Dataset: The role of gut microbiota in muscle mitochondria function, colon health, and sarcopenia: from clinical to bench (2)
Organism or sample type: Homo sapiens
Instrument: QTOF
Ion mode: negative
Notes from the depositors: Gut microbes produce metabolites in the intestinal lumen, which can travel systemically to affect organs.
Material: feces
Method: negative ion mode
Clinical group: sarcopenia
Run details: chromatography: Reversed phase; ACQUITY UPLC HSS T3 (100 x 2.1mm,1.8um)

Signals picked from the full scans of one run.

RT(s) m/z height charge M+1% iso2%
41 343.037 2.0e4 1 29 24
41 249.978 6.9e3 1 8 -
41 189.957 3.7e3 - - -
41 291.988 1.9e3 - - -
41 301.026 1.7e3 - - -
41 523.016 1.5e3 1 35 34
42 61.989 1.8e3 - - -
42 143.991 2.2e3 - - -
42 463.008 2.2e3 1 26 22
42 365.031 1.6e3 1 27 -
42 538.990 1.6e3 1 42 42
43 141.017 2.6e4 1 3 -
43 156.991 1.3e4 - - -
43 283.028 8.8e3 1 16 12
43 59.015 8.0e3 - - -
43 299.003 7.4e3 - - -
43 145.098 4.2e3 - - -
43 396.979 4.1e3 1 20 22
43 478.982 3.8e3 1 22 23
43 381.005 3.8e3 1 23 21
43 494.956 2.5e3 1 17 34
43 201.026 7.1e4 1 12 -
43 96.960 2.2e4 - - -
44 104.036 2.3e3 - - -
44 79.958 1.4e3 - - -
44 132.030 1.1e4 - - -
45 146.046 5.8e4 1 3 -
45 102.056 1.1e4 - - -
45 176.981 4.7e3 1 17 57
45 78.959 2.2e3 - - -
45 92.929 1.7e3 - - -
45 192.958 1.5e3 - - -
45 215.033 5.2e3 1 22 -
45 377.085 4.2e3 - - -
45 174.088 2.3e3 - - -
45 185.022 2.2e3 - - -
46 228.036 6.0e3 1 15 -
46 230.051 4.1e3 - - -
46 131.082 3.3e3 - - -
46 359.015 3.2e3 1 21 -
46 168.028 2.4e3 - - -
46 244.014 2.2e3 - - -
46 179.056 1.5e3 - - -
46 201.026 1.1e5 1 12 8
46 217.003 2.0e4 1 5 -
46 283.028 7.6e3 - - -
46 120.063 6.0e3 - - -
46 184.002 4.1e3 - - -
46 157.035 2.6e3 - - -
46 118.051 1.9e3 - - -
46 326.013 1.5e3 - - -
46 173.013 1.4e3 - - -
47 299.003 9.7e3 1 17 15
47 396.979 5.4e3 1 19 23
47 494.956 3.6e3 - - -
47 381.005 3.3e3 1 22 20
47 478.982 2.9e3 1 27 -
47 281.978 1.9e3 - - -
47 141.017 2.1e4 1 4 -
47 156.991 2.0e4 1 3 5
47 59.015 1.4e4 - - -
48 100.041 2.9e3 - - -
48 231.098 2.9e3 - - -
48 980.013 2.1e3 1 21 -
48 263.097 2.0e3 - - -
48 261.109 1.8e3 - - -
49 114.056 7.7e3 - - -
49 251.077 4.9e3 - - -
49 89.025 4.7e3 - - -
49 187.108 4.5e3 - - -
49 119.035 4.1e3 - - -
49 101.025 3.3e3 - - -
49 173.093 2.7e3 - - -
49 144.103 2.6e3 - - -
49 159.078 2.5e3 - - -
49 220.082 2.5e3 - - -
49 71.014 1.9e3 - - -
49 202.070 1.8e3 - - -
49 149.046 1.7e3 - - -
49 215.066 1.5e3 - - -
49 190.072 1.4e3 - - -
49 112.986 1.6e4 - - -
49 290.088 7.4e3 1 11 -
49 200.056 2.2e3 - - -
49 187.072 2.2e3 - - -
49 334.074 1.8e3 - - -
49 217.119 1.5e3 - - -
50 174.041 5.6e4 1 6 -
50 116.072 2.0e4 1 4 -
50 130.051 1.0e4 - - -
50 88.041 8.2e3 - - -
50 260.078 5.4e3 - - -
50 132.030 4.1e3 - - -
50 161.045 2.9e3 - - -
50 175.062 2.9e3 - - -
50 158.046 2.0e3 - - -
50 402.150 1.7e3 - - -
50 349.124 1.5e3 - - -
50 271.082 1.5e3 - - -
50 256.059 1.5e3 - - -
50 262.093 1.5e3 - - -
50 128.036 2.9e4 1 4 -
50 217.071 3.2e3 - - -
50 323.098 3.0e3 - - -
50 115.004 2.8e3 - - -
50 133.014 2.7e3 - - -
50 221.067 2.3e3 - - -
50 230.067 1.7e3 - - -
50 93.046 1.7e3 - - -
50 245.114 1.6e3 - - -
50 94.030 1.5e3 - - -
51 128.072 6.5e3 1 7 -
51 216.052 4.5e3 - - -
51 147.030 3.2e3 - - -
51 191.056 2.5e3 - - -
51 435.127 2.2e3 1 20 42
51 233.066 2.0e3 - - -
51 305.087 1.8e3 - - -
51 243.062 1.8e3 - - -
51 160.062 1.7e3 - - -
51 263.077 1.6e3 - - -
51 272.079 1.5e3 - - -
51 359.075 1.5e3 - - -
51 244.085 1.5e3 - - -
51 140.083 1.5e3 - - -
51 173.046 1.4e3 - - -
51 292.103 2.6e3 - - -
51 257.067 2.6e3 - - -
51 186.040 2.6e3 - - -
51 167.021 2.5e3 - - -
51 170.045 1.9e3 - - -
51 287.077 1.8e3 - - -
52 188.057 7.5e4 1 5 -
52 144.066 5.8e3 - - -
52 111.020 3.9e3 - - -
52 197.067 2.3e3 - - -
52 100.077 1.7e3 - - -
52 199.062 1.5e3 - - -
52 227.023 2.6e3 - - -
52 61.989 2.2e3 - - -
53 151.026 5.4e3 1 6 -
54 201.025 1.7e4 1 15 11
54 217.003 1.6e4 1 5 -
54 343.037 8.1e3 1 34 30
54 346.011 7.7e3 1 30 29
54 359.014 3.1e3 - - -
54 204.000 3.1e3 - - -
54 361.989 1.7e3 - - -
54 219.977 2.0e3 - - -
55 249.978 2.0e3 - - -
56 146.966 2.1e3 - - -
56 122.025 1.7e3 - - -
58 130.088 3.4e3 - - -
60 189.957 2.0e3 - - -
61 184.062 1.5e3 - - -
63 78.959 3.1e3 - - -
65 93.046 2.5e3 - - -
65 137.036 2.1e3 - - -
65 221.845 1.4e3 - - -
65 219.847 2.4e3 - - -
65 141.868 1.8e3 - - -
65 255.822 1.6e3 - - -
65 143.865 1.5e3 - - -
65 257.819 1.4e3 - - -
66 197.808 1.1e4 - - -
66 195.811 9.4e3 - - -
66 162.839 7.8e3 - - -
66 160.842 7.8e3 - - -
66 199.805 5.2e3 - - -
66 164.836 2.0e3 - - -
67 462.145 1.8e3 - - -
67 96.961 6.7e4 - - -
67 135.031 1.1e4 - - -
67 111.020 6.8e3 - - -
67 122.025 6.6e3 - - -
67 78.035 6.0e3 - - -
67 167.021 4.6e3 - - -
67 183.016 4.4e3 - - -
67 61.989 3.8e3 - - -
67 134.047 3.0e3 - - -
67 197.068 2.6e3 - - -
67 148.043 2.0e3 - - -
67 368.083 2.0e3 - - -
67 98.957 1.9e3 - - -
68 188.056 7.9e4 1 4 1
68 180.067 7.1e3 1 10 -
68 144.066 5.8e3 1 7 -
68 128.036 5.0e3 - - -
68 79.958 3.5e3 - - -
68 102.056 2.5e3 - - -
68 170.045 1.7e3 - - -
68 100.077 1.5e3 - - -
68 151.026 8.8e4 1 4 1
68 108.020 3.6e3 - - -
68 292.103 1.5e3 - - -
69 227.023 5.1e3 1 9 -
69 243.061 1.7e3 - - -
71 168.047 2.4e3 1 17 -
72 130.088 6.4e4 1 5 -
72 175.025 3.9e3 - - -
72 157.014 1.7e3 - - -
72 184.062 1.7e3 - - -
72 174.077 1.7e3 - - -
74 121.044 4.0e4 1 4 1
74 77.055 7.5e3 1 7 -
74 102.028 3.1e3 - - -
75 117.020 3.7e3 - - -
75 245.909 3.6e3 - - -
75 283.882 2.8e3 - - -
75 281.885 2.6e3 - - -
75 247.906 2.3e3 - - -
75 125.874 1.6e3 - - -
78 202.072 3.6e3 - - -
78 227.067 2.0e3 - - -
78 311.134 1.6e3 - - -
83 160.842 5.4e3 - - -
83 241.038 1.8e3 - - -
84 162.839 4.5e3 - - -
85 199.805 3.1e3 - - -
85 141.868 3.7e3 - - -
86 197.808 6.2e3 - - -
86 125.036 2.0e3 - - -
87 202.072 6.7e3 1 10 -
87 195.811 5.4e3 - - -
87 251.078 4.8e3 - - -
87 219.849 2.4e3 - - -
90 266.089 2.1e3 - - -
92 200.863 1.4e3 - - -
93 215.887 2.8e3 - - -
93 217.884 1.9e3 - - -
93 251.863 1.6e3 - - -
93 253.860 1.7e3 - - -
93 267.073 1.6e3 - - -
99 164.836 1.4e3 - - -
100 249.978 1.4e3 - - -
103 69.035 1.6e3 - - -
103 387.140 1.5e3 - - -
103 131.035 3.4e4 1 5 -
103 87.045 1.8e4 1 4 -
103 255.899 3.9e3 1 9 63
103 295.870 1.4e3 - - -
104 291.876 4.2e3 1 8 86
104 113.025 1.7e3 - - -
109 164.072 4.3e4 1 8 -
109 147.045 2.2e3 - - -
112 225.088 6.5e3 1 13 -
112 173.081 1.6e3 - - -
113 241.083 3.6e3 1 9 -
113 277.059 1.8e3 - - -
120 144.045 1.6e3 - - -
121 87.045 1.5e3 - - -
122 158.082 3.8e3 - - -
122 131.035 2.3e3 - - -
123 218.103 2.2e4 1 7 -
123 306.991 1.7e3 - - -
123 342.968 1.4e3 - - -
131 216.088 2.7e3 1 13 -
131 229.155 2.2e3 - - -
136 160.040 3.7e3 1 12 -
136 206.046 2.2e3 - - -
138 254.067 2.0e3 - - -
139 184.062 3.7e3 - - -
141 271.082 3.4e3 1 13 -
142 208.114 4.2e3 1 12 -
143 129.056 3.8e3 - - -
143 203.083 3.7e3 1 15 -
144 269.915 1.7e3 - - -
145 131.071 4.1e4 1 5 -
145 145.051 2.6e4 1 5 -
145 101.061 4.4e3 - - -
145 83.051 3.5e3 - - -
146 198.033 3.7e3 - - -
148 143.865 2.4e3 - - -
151 145.051 3.7e3 - - -
151 143.071 2.6e3 - - -
151 144.045 1.8e3 - - -
151 101.061 1.6e3 - - -
154 129.056 2.9e3 - - -
155 324.022 1.8e3 - - -
156 209.068 1.2e4 1 7 -
158 187.061 1.8e3 - - -
160 160.040 2.4e3 - - -
161 157.087 5.4e3 1 9 -
161 325.007 3.6e3 1 15 10
161 345.108 1.4e3 - - -
163 145.051 1.8e3 - - -
164 355.103 2.3e3 1 22 -
170 145.051 2.9e3 - - -
173 315.087 3.0e3 1 16 -
173 361.092 2.7e3 1 20 -
177 206.046 2.3e3 - - -
177 359.077 2.2e4 1 14 -
178 311.056 3.2e4 1 14 -
178 313.071 1.1e4 1 17 -
178 269.082 9.1e3 1 14 4
178 267.066 7.2e3 1 18 -
178 422.072 2.1e3 - - -
178 357.061 2.0e3 1 27 -
180 355.045 1.5e3 1 23 -
182 183.083 6.3e4 1 6 1
182 139.092 5.0e3 1 9 -
182 225.113 4.7e3 1 14 -
182 241.119 3.5e3 1 16 -
182 343.923 2.6e3 - - -
182 345.921 2.4e3 1 12 32
182 230.103 2.0e3 - - -
182 182.076 1.4e3 - - -
184 501.270 1.2e4 1 21 4
184 564.265 2.6e3 1 32 -
185 229.098 7.3e3 - - -
185 159.066 2.8e3 - - -
185 87.046 5.4e4 1 3 -
187 151.040 1.7e3 - - -
187 311.117 1.7e3 - - -
188 201.113 3.0e3 - - -
190 501.270 1.0e4 1 21 -
190 564.265 2.2e3 1 31 -
190 229.098 7.6e3 1 12 -
192 241.118 2.1e3 - - -
193 361.092 4.0e3 1 21 -
193 287.103 1.7e3 1 31 -
193 315.087 1.8e3 1 20 -
195 285.171 9.3e3 1 13 -
195 321.147 1.9e3 - - -
196 256.192 4.9e3 1 14 -
197 381.191 1.1e4 1 17 -
199 225.067 1.5e4 1 13 -
199 181.077 5.6e3 1 11 -
201 159.066 2.7e3 - - -
202 377.135 2.4e3 1 21 -
204 521.868 2.4e3 1 15 55
204 494.971 2.3e3 - - -
204 519.871 1.6e3 - - -
204 436.974 1.6e3 - - -
204 399.001 1.6e3 - - -
204 559.842 1.5e3 - - -
204 458.003 4.9e4 1 9 100
204 432.980 2.5e4 1 9 39
204 430.983 1.9e4 1 9 -
204 461.997 1.1e4 1 11 10
204 395.007 5.0e3 1 13 99
204 455.027 4.1e3 1 13 101
204 492.973 2.4e3 - - -
204 557.845 2.1e3 - - -
204 510.996 1.4e3 - - -
205 203.129 5.4e3 1 10 -
205 275.104 2.2e3 - - -
208 287.186 2.3e4 1 12 2
208 323.163 2.7e3 1 17 38
208 350.181 2.3e3 1 20 -
210 232.059 1.2e4 2 22 -
210 233.062 1.6e3 - - -
211 243.124 1.6e4 1 10 -
211 190.051 3.6e3 1 12 -
212 343.082 3.4e3 - - -
212 146.061 1.9e3 - - -
212 253.087 1.4e3 - - -
213 209.046 1.5e3 - - -
214 283.121 1.4e3 - - -
215 159.066 3.0e4 1 5 -
215 115.077 6.8e3 - - -
215 135.046 2.1e3 - - -
215 317.113 1.4e3 - - -
217 119.053 1.4e3 - - -
218 145.087 2.4e3 - - -
218 361.140 1.7e3 1 23 -
219 343.082 4.3e3 1 21 -
219 297.077 2.7e3 1 16 -
219 323.160 1.7e3 - - -
220 243.124 2.9e3 1 11 -
221 315.087 6.6e3 1 17 -
221 321.145 3.8e3 1 16 -
221 378.082 2.4e3 1 21 -
221 384.140 1.4e3 - - -
222 227.129 2.5e3 1 13 -
222 241.108 4.0e4 1 9 -
222 181.087 3.2e3 1 14 -
222 365.972 2.6e3 1 16 55
222 401.949 1.7e3 - - -
222 403.946 1.4e3 - - -
223 159.066 1.6e3 - - -
224 501.269 2.4e3 1 27 -
226 173.082 7.2e3 1 10 -
226 311.149 1.9e3 1 19 -
227 315.087 1.2e4 1 17 3
227 376.067 3.4e3 1 20 -
227 351.064 1.8e3 1 19 35
228 313.071 7.0e3 1 16 -
228 269.082 6.4e3 1 15 -
228 378.082 4.0e3 1 17 -
228 267.066 3.9e3 1 17 -
231 485.274 2.2e3 1 24 -
232 301.166 7.3e4 1 10 1
232 426.029 3.6e3 1 21 61
232 364.160 2.5e3 1 22 -
232 209.082 1.5e3 - - -
233 244.119 1.8e3 - - -
234 233.092 1.5e3 - - -
235 285.170 2.5e3 - - -
235 341.066 2.5e3 1 20 -
